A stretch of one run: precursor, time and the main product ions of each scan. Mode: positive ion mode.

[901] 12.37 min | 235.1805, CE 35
(86.096;100)

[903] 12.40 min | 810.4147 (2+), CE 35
(665.842;37),
(666.343;26),
(679.840;92),
(680.341;73),
(680.842;25),
(722.384;22),
(736.382;100),
(736.882;81),
(737.384;36),
(1065.523;21),
(1164.591;51),
(1165.595;32),
(1221.613;29),
(1222.617;19)

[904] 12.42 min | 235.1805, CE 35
(86.096;100)

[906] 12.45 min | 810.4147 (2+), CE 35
(665.842;22),
(666.343;17),
(679.840;68),
(680.341;52),
(680.842;19),
(722.384;16),
(722.886;14),
(736.382;100),
(736.882;66),
(737.384;23),
(787.904;15),
(1164.591;31),
(1165.596;20),
(1221.612;15)

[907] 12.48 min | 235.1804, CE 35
(86.096;100)

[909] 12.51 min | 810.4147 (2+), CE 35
(665.842;22),
(666.343;18),
(679.840;69),
(680.341;53),
(680.842;20),
(722.384;17),
(736.382;100),
(736.882;69),
(737.384;24),
(787.905;15),
(1065.523;14),
(1164.591;34),
(1165.595;20),
(1221.612;15)

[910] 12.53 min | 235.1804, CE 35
(86.096;100)

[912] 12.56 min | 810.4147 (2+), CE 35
(665.842;27),
(666.343;21),
(679.840;78),
(680.341;58),
(680.842;21),
(722.384;18),
(736.382;100),
(736.882;71),
(737.385;26),
(787.905;16),
(1065.523;16),
(1164.591;37),
(1165.595;23),
(1221.612;19)

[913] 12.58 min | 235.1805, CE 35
(86.096;100)

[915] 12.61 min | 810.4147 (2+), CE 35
(665.842;22),
(666.343;18),
(679.840;71),
(680.341;53),
(680.842;18),
(722.384;17),
(736.382;100),
(736.882;69),
(737.384;24),
(787.904;15),
(1065.523;14),
(1164.591;33),
(1165.595;19),
(1221.612;15)

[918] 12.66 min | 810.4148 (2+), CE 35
(665.842;23),
(666.343;19),
(679.840;71),
(680.341;55),
(680.842;19),
(722.384;17),
(736.382;100),
(736.882;68),
(737.384;25),
(787.904;14),
(1065.523;14),
(1164.591;34),
(1165.595;21),
(1221.612;17)

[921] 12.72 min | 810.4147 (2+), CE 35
(665.842;24),
(666.343;20),
(679.840;74),
(680.341;55),
(680.842;20),
(722.384;18),
(736.382;100),
(736.882;70),
(737.384;25),
(787.905;15),
(1065.522;15),
(1164.591;34),
(1165.595;22),
(1221.613;17)

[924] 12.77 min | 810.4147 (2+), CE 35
(665.842;31),
(666.343;25),
(679.840;82),
(680.341;63),
(680.842;24),
(722.384;21),
(722.886;16),
(736.382;100),
(736.882;74),
(737.384;31),
(1065.523;18),
(1164.591;42),
(1165.595;27),
(1221.612;23)

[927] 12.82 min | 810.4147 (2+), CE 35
(665.842;25),
(666.343;20),
(679.840;76),
(680.341;57),
(680.842;20),
(722.384;18),
(736.382;100),
(736.882;69),
(737.384;25),
(787.904;15),
(1065.523;16),
(1164.591;36),
(1165.595;24),
(1221.612;17)

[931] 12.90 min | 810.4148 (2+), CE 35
(665.842;21),
(666.343;18),
(679.839;71),
(680.341;54),
(680.842;18),
(722.384;16),
(736.382;100),
(736.882;69),
(737.384;25),
(787.904;16),
(1065.522;14),
(1164.591;34),
(1165.595;20),
(1221.612;15)

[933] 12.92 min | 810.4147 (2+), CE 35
(665.842;25),
(666.343;22),
(679.840;79),
(680.342;58),
(680.842;21),
(722.385;18),
(722.886;15),
(736.382;100),
(736.883;69),
(737.384;28),
(1065.523;16),
(1164.592;37),
(1165.596;23),
(1221.613;18)

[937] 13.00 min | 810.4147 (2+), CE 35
(665.842;23),
(666.343;20),
(679.840;71),
(680.342;56),
(680.842;20),
(722.385;17),
(736.382;100),
(736.883;69),
(737.385;23),
(787.905;15),
(1065.523;14),
(1164.591;34),
(1165.596;22),
(1221.613;16)

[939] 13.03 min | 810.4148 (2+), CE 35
(665.842;22),
(666.344;18),
(679.840;69),
(680.342;53),
(680.842;19),
(722.384;17),
(736.382;100),
(736.883;67),
(737.385;24),
(787.905;14),
(1065.523;13),
(1164.591;33),
(1165.596;21),
(1221.612;15)

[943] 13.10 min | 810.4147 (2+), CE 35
(665.842;26),
(666.344;20),
(679.840;78),
(680.342;58),
(680.842;23),
(722.384;16),
(736.382;100),
(736.883;72),
(737.385;28),
(787.905;14),
(1065.523;16),
(1164.592;38),
(1165.596;24),
(1221.613;19)

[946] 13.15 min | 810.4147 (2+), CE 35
(665.842;21),
(666.343;18),
(679.840;73),
(680.341;55),
(680.842;20),
(722.384;17),
(736.382;100),
(736.883;71),
(737.385;24),
(787.905;15),
(1065.522;14),
(1164.591;32),
(1165.596;20),
(1221.613;16)

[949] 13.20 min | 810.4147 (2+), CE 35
(665.842;27),
(666.343;20),
(679.840;76),
(680.341;58),
(680.842;22),
(722.384;19),
(736.382;100),
(736.883;70),
(737.385;28),
(787.904;16),
(1065.523;15),
(1164.591;37),
(1165.595;24),
(1221.613;18)

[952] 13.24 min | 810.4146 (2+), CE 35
(665.842;26),
(666.344;21),
(679.840;76),
(680.342;58),
(680.842;20),
(722.384;19),
(736.382;100),
(736.883;70),
(737.385;27),
(787.905;15),
(1065.523;15),
(1164.591;37),
(1165.595;23),
(1221.613;18)

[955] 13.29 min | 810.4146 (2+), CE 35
(665.842;28),
(666.343;23),
(679.840;79),
(680.342;62),
(680.842;22),
(722.384;19),
(722.886;15),
(736.382;100),
(736.883;76),
(737.385;30),
(1065.523;17),
(1164.591;40),
(1165.596;26),
(1221.613;21)

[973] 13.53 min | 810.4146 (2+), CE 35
(665.842;31),
(666.344;25),
(679.840;84),
(680.342;64),
(680.842;24),
(722.385;20),
(722.886;17),
(736.382;100),
(736.883;78),
(737.385;34),
(1065.523;18),
(1164.591;44),
(1165.596;28),
(1221.614;23)

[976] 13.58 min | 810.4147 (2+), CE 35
(665.843;31),
(666.344;24),
(679.840;84),
(680.342;65),
(680.842;24),
(722.385;21),
(736.382;100),
(736.883;77),
(737.385;31),
(1065.523;18),
(1164.592;42),
(1165.596;27),
(1221.614;23),
(1222.618;16)

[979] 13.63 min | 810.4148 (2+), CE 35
(665.842;25),
(666.344;20),
(679.840;75),
(680.342;56),
(680.842;21),
(722.384;18),
(736.382;100),
(736.883;70),
(737.385;25),
(787.905;15),
(1065.523;15),
(1164.592;34),
(1165.596;23),
(1221.613;16)

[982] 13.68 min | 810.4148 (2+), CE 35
(665.842;26),
(666.344;20),
(679.840;77),
(680.342;56),
(680.842;20),
(722.384;16),
(722.886;15),
(736.382;100),
(736.883;69),
(737.385;27),
(787.905;16),
(1164.591;36),
(1165.595;22),
(1221.613;17)

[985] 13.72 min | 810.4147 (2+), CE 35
(665.842;23),
(666.344;18),
(679.840;72),
(680.342;53),
(680.842;19),
(722.385;17),
(736.382;100),
(736.883;67),
(737.385;24),
(787.905;16),
(1065.523;14),
(1164.591;34),
(1165.596;21),
(1221.614;16)

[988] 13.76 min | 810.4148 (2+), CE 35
(665.842;22),
(666.344;19),
(679.840;72),
(680.342;55),
(680.842;19),
(722.385;18),
(736.382;100),
(736.883;72),
(737.385;24),
(787.905;16),
(1065.523;15),
(1164.591;34),
(1165.597;21),
(1221.613;16)

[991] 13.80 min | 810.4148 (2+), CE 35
(665.842;24),
(666.344;18),
(679.840;69),
(680.342;54),
(680.842;19),
(722.384;16),
(722.886;14),
(736.382;100),
(736.883;70),
(737.385;24),
(787.905;15),
(1164.591;34),
(1165.595;21),
(1221.614;15)

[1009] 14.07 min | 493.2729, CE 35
(171.063;12),
(258.131;100),
(259.134;7)

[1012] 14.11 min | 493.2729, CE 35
(171.063;13),
(258.131;100),
(259.134;9)

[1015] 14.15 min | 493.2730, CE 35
(171.063;13),
(258.131;100),
(259.134;8)

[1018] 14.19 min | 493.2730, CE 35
(171.063;13),
(258.131;100),
(259.134;9)

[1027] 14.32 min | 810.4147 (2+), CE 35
(665.842;24),
(666.344;20),
(679.840;73),
(680.342;57),
(680.842;21),
(722.385;17),
(736.382;100),
(736.883;67),
(737.385;25),
(787.905;15),
(1065.523;15),
(1164.592;35),
(1165.596;23),
(1221.613;17)

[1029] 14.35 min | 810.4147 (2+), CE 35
(665.842;26),
(666.344;21),
(679.840;77),
(680.342;57),
(680.842;22),
(722.385;19),
(722.886;15),
(736.382;100),
(736.883;70),
(737.385;27),
(1065.523;16),
(1164.592;35),
(1165.596;23),
(1221.614;19)

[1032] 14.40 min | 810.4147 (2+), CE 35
(665.842;22),
(666.344;18),
(679.840;71),
(680.342;54),
(680.842;20),
(722.384;17),
(736.382;100),
(736.883;72),
(737.385;24),
(787.905;17),
(1065.523;14),
(1164.591;35),
(1165.595;22),
(1221.613;16)

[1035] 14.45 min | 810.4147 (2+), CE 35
(665.842;29),
(666.343;23),
(679.840;82),
(680.342;63),
(680.842;25),
(722.384;20),
(722.886;16),
(736.382;100),
(736.883;76),
(737.385;31),
(1065.523;18),
(1164.592;41),
(1165.596;27),
(1221.613;22)

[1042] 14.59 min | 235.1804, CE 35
(86.096;100)

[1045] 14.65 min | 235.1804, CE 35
(86.096;100)

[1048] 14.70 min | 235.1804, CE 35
(86.096;100)

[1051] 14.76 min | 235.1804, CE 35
(86.096;100)

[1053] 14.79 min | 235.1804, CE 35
(86.096;100)

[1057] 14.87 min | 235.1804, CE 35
(86.096;100)

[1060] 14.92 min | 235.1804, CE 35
(86.096;100)

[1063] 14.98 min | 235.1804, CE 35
(86.096;100)

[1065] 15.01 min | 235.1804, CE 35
(86.096;100)

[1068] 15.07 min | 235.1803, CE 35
(86.096;100)

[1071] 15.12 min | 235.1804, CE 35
(86.096;100)

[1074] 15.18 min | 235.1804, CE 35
(86.096;100)

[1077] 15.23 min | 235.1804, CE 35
(86.096;100)

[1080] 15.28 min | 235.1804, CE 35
(86.096;100)

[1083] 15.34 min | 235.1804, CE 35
(86.096;100)

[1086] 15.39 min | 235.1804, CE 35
(86.096;100)

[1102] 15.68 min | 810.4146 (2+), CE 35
(665.842;31),
(666.344;23),
(679.840;84),
(680.342;64),
(680.843;23),
(722.385;20),
(736.382;100),
(736.883;77),
(737.385;31),
(1065.523;17),
(1164.591;42),
(1165.596;26),
(1221.613;23),
(1222.618;17)

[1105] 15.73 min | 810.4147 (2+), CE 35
(665.842;23),
(666.344;20),
(679.840;74),
(680.342;55),
(680.842;21),
(722.384;18),
(722.886;14),
(736.382;100),
(736.883;71),
(737.385;26),
(787.905;16),
(1164.591;35),
(1165.596;23),
(1221.613;16)

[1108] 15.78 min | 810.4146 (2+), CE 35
(665.842;22),
(666.343;18),
(679.840;71),
(680.341;53),
(680.842;19),
(722.384;16),
(736.382;100),
(736.883;67),
(737.385;24),
(787.905;15),
(1065.523;14),
(1164.592;32),
(1165.596;20),
(1221.613;16)

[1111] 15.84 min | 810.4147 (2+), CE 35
(665.842;26),
(666.344;21),
(679.840;75),
(680.342;61),
(680.842;21),
(722.384;18),
(722.886;15),
(736.382;100),
(736.883;71),
(737.385;27),
(1065.523;16),
(1164.592;37),
(1165.596;23),
(1221.614;18)

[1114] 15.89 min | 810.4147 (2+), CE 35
(665.842;32),
(666.344;25),
(679.840;82),
(680.342;63),
(680.842;23),
(722.384;20),
(736.382;100),
(736.883;76),
(737.385;30),
(1065.523;17),
(1164.592;41),
(1165.596;27),
(1221.614;23),
(1222.617;16)

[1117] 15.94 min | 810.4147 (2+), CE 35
(665.842;24),
(666.344;20),
(679.840;72),
(680.342;57),
(680.842;20),
(722.384;18),
(736.382;100),
(736.883;69),
(737.385;25),
(787.905;15),
(1065.523;16),
(1164.591;34),
(1165.595;22),
(1221.613;17)

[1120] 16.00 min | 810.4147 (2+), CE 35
(665.842;23),
(666.344;19),
(679.840;71),
(680.341;54),
(680.842;20),
(722.384;16),
(736.382;100),
(736.883;70),
(737.384;24),
(787.905;16),
(1065.523;14),
(1164.591;33),
(1165.595;21),
(1221.612;16)

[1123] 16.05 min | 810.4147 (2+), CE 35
(665.842;22),
(666.343;17),
(679.840;72),
(680.341;55),
(680.842;18),
(722.384;18),
(736.382;100),
(736.883;70),
(737.384;26),
(787.904;16),
(1065.522;13),
(1164.591;33),
(1165.596;21),
(1221.613;15)

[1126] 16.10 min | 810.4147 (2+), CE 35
(665.842;25),
(666.344;21),
(679.840;77),
(680.342;56),
(680.842;21),
(722.385;18),
(722.886;15),
(736.382;100),
(736.883;70),
(737.384;26),
(1065.523;15),
(1164.592;36),
(1165.596;24),
(1221.613;18)

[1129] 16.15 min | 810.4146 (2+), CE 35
(665.842;29),
(666.344;23),
(679.840;78),
(680.342;61),
(680.842;22),
(722.385;19),
(722.886;15),
(736.382;100),
(736.883;73),
(737.385;30),
(1065.523;17),
(1164.591;40),
(1165.596;25),
(1221.613;21)

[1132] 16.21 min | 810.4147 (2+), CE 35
(665.842;24),
(666.344;19),
(679.840;75),
(680.342;56),
(680.842;21),
(722.384;18),
(736.382;100),
(736.883;69),
(737.385;26),
(787.905;16),
(1065.523;16),
(1164.592;36),
(1165.596;23),
(1221.613;17)

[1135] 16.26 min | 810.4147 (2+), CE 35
(665.842;30),
(666.344;24),
(679.840;84),
(680.342;65),
(680.842;23),
(722.385;21),
(722.886;17),
(736.382;100),
(736.883;75),
(737.385;33),
(1065.523;19),
(1164.591;42),
(1165.596;27),
(1221.614;22)

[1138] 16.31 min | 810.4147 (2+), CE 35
(665.842;23),
(666.344;18),
(679.840;71),
(680.342;55),
(680.842;20),
(722.385;17),
(736.382;100),
(736.883;70),
(737.385;24),
(787.905;15),
(1065.524;15),
(1164.592;33),
(1165.596;21),
(1221.613;16)

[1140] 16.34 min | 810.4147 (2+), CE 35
(665.842;24),
(666.344;21),
(679.840;75),
(680.342;58),
(680.842;20),
(722.385;18),
(736.382;100),
(736.883;71),
(737.384;25),
(787.905;16),
(1065.523;15),
(1164.591;36),
(1165.595;22),
(1221.613;17)

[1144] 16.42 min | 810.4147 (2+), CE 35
(665.842;23),
(666.343;18),
(679.840;70),
(680.341;53),
(680.842;20),
(722.384;18),
(736.382;100),
(736.883;67),
(737.385;25),
(787.905;15),
(1065.523;14),
(1164.592;33),
(1165.595;21),
(1221.612;15)

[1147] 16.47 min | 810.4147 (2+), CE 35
(665.843;24),
(666.344;20),
(679.840;75),
(680.342;57),
(680.843;20),
(722.385;18),
(736.383;100),
(736.883;69),
(737.385;25),
(787.905;15),
(1065.524;15),
(1164.592;35),
(1165.596;22),
(1221.614;18)

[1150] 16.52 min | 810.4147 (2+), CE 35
(665.842;27),
(666.344;21),
(679.840;79),
(680.342;59),
(680.842;23),
(722.384;19),
(722.886;15),
(736.382;100),
(736.883;72),
(737.385;28),
(1065.523;16),
(1164.591;38),
(1165.596;25),
(1221.613;20)

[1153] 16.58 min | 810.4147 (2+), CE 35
(665.842;25),
(666.344;20),
(679.840;77),
(680.342;59),
(680.842;21),
(722.384;19),
(722.886;16),
(736.382;100),
(736.883;72),
(737.385;27),
(1065.523;15),
(1164.591;37),
(1165.595;23),
(1221.613;18)

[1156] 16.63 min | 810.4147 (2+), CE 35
(665.842;26),
(666.343;22),
(679.840;78),
(680.341;59),
(680.842;21),
(722.384;18),
(722.886;15),
(736.382;100),
(736.883;75),
(737.385;28),
(1065.523;16),
(1164.591;36),
(1165.595;23),
(1221.613;18)

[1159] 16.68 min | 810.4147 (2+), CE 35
(665.842;28),
(666.344;23),
(679.840;78),
(680.342;62),
(680.842;23),
(722.385;19),
(722.886;15),
(736.382;100),
(736.883;71),
(737.385;28),
(1065.523;17),
(1164.591;38),
(1165.596;25),
(1221.613;21)

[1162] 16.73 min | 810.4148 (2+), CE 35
(665.842;23),
(666.343;18),
(679.840;70),
(680.342;53),
(680.842;19),
(722.384;17),
(722.886;14),
(736.382;100),
(736.883;70),
(737.384;26),
(787.905;15),
(1164.591;33),
(1165.595;21),
(1221.613;15)

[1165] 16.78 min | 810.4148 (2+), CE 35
(665.842;26),
(666.344;21),
(679.840;76),
(680.342;59),
(680.842;22),
(722.385;18),
(722.886;15),
(736.382;100),
(736.883;71),
(737.385;27),
(1065.523;16),
(1164.591;37),
(1165.596;23),
(1221.613;18)

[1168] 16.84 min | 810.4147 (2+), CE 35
(665.842;26),
(666.344;23),
(679.840;79),
(680.342;62),
(680.842;21),
(722.384;18),
(722.887;16),
(736.382;100),
(736.883;73),
(737.385;28),
(787.905;16),
(1164.591;37),
(1165.596;24),
(1221.614;19)

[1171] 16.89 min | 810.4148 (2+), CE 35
(665.842;23),
(666.343;18),
(679.840;72),
(680.342;52),
(680.842;19),
(722.384;17),
(722.886;15),
(736.382;100),
(736.883;70),
(737.385;25),
(787.904;15),
(1164.591;34),
(1165.596;21),
(1221.613;15)

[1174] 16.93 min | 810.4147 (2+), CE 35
(665.842;25),
(666.344;21),
(679.840;73),
(680.342;59),
(680.842;21),
(722.384;19),
(722.886;15),
(736.382;100),
(736.883;70),
(737.385;25),
(787.905;17),
(1164.592;36),
(1165.596;24),
(1221.613;17)

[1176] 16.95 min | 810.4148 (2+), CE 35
(665.842;27),
(666.344;22),
(679.840;78),
(680.342;59),
(680.842;22),
(722.385;18),
(736.382;100),
(736.883;71),
(737.385;27),
(787.905;16),
(1065.523;16),
(1164.592;36),
(1165.596;24),
(1221.613;19)

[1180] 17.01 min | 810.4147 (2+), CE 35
(665.843;34),
(666.344;25),
(679.840;85),
(680.342;68),
(680.842;25),
(722.385;21),
(736.382;100),
(736.883;80),
(737.385;35),
(1065.523;19),
(1164.592;46),
(1165.596;30),
(1221.614;26),
(1222.618;18)

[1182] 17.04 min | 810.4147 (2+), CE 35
(665.842;27),
(666.344;21),
(679.840;79),
(680.342;60),
(680.842;22),
(722.385;20),
(722.886;16),
(736.382;100),
(736.883;73),
(737.385;29),
(1065.523;16),
(1164.592;40),
(1165.596;25),
(1221.613;20)

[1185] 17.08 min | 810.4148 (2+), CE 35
(665.842;23),
(666.343;19),
(679.840;71),
(680.341;56),
(680.842;20),
(722.384;17),
(736.382;100),
(736.882;69),
(737.385;25),
(787.904;16),
(1065.523;14),
(1164.591;34),
(1165.595;22),
(1221.613;15)

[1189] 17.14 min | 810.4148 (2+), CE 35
(665.842;25),
(666.344;21),
(679.840;76),
(680.342;59),
(680.842;19),
(722.385;19),
(736.382;100),
(736.883;71),
(737.385;27),
(787.905;16),
(1065.523;15),
(1164.592;36),
(1165.596;23),
(1221.613;19)

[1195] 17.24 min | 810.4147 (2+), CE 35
(665.843;29),
(666.344;23),
(679.840;83),
(680.342;64),
(680.842;24),
(722.385;21),
(722.887;17),
(736.382;100),
(736.883;76),
(737.385;31),
(1065.523;18),
(1164.592;42),
(1165.596;28),
(1221.613;24)

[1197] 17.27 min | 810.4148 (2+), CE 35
(665.842;23),
(666.343;19),
(679.840;73),
(680.341;56),
(680.842;20),
(722.384;18),
(722.886;15),
(736.382;100),
(736.883;68),
(737.385;24),
(787.905;15),
(1164.591;34),
(1165.596;22),
(1221.613;17)

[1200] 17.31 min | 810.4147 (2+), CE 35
(665.842;25),
(666.344;18),
(679.840;71),
(680.342;54),
(680.842;20),
(722.384;16),
(736.382;100),
(736.883;69),
(737.384;24),
(787.905;16),
(1065.523;15),
(1164.591;34),
(1165.595;22),
(1221.613;16)

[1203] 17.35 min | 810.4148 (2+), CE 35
(665.842;21),
(666.344;18),
(679.840;70),
(680.342;54),
(680.842;19),
(722.384;17),
(722.886;15),
(736.382;100),
(736.882;70),
(737.384;25),
(787.904;16),
(1164.591;33),
(1165.596;21),
(1221.613;15)

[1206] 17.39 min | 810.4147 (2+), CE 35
(665.842;24),
(666.344;20),
(679.840;73),
(680.341;56),
(680.842;19),
(722.384;17),
(736.382;100),
(736.883;71),
(737.385;26),
(787.905;15),
(1065.523;14),
(1164.591;35),
(1165.596;22),
(1221.613;16)

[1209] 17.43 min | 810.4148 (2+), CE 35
(665.842;30),
(666.344;24),
(679.840;81),
(680.342;61),
(680.842;21),
(722.384;20),
(722.887;16),
(736.382;100),
(736.883;75),
(737.385;31),
(1065.524;17),
(1164.592;40),
(1165.596;27),
(1221.613;22)

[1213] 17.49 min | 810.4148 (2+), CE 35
(665.843;36),
(666.344;26),
(679.840;92),
(680.342;71),
(680.842;28),
(722.385;22),
(736.382;100),
(736.883;82),
(737.385;36),
(1065.523;21),
(1164.592;49),
(1165.596;32),
(1221.613;28),
(1222.617;19)

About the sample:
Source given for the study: Chlamydomonas reinhardtii
Instrument: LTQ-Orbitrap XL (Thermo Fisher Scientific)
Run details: strain: C-9; organism: Chlamydomonas reinhardtii
Study: Chlamydomonas reinhardtii metabolite analysis
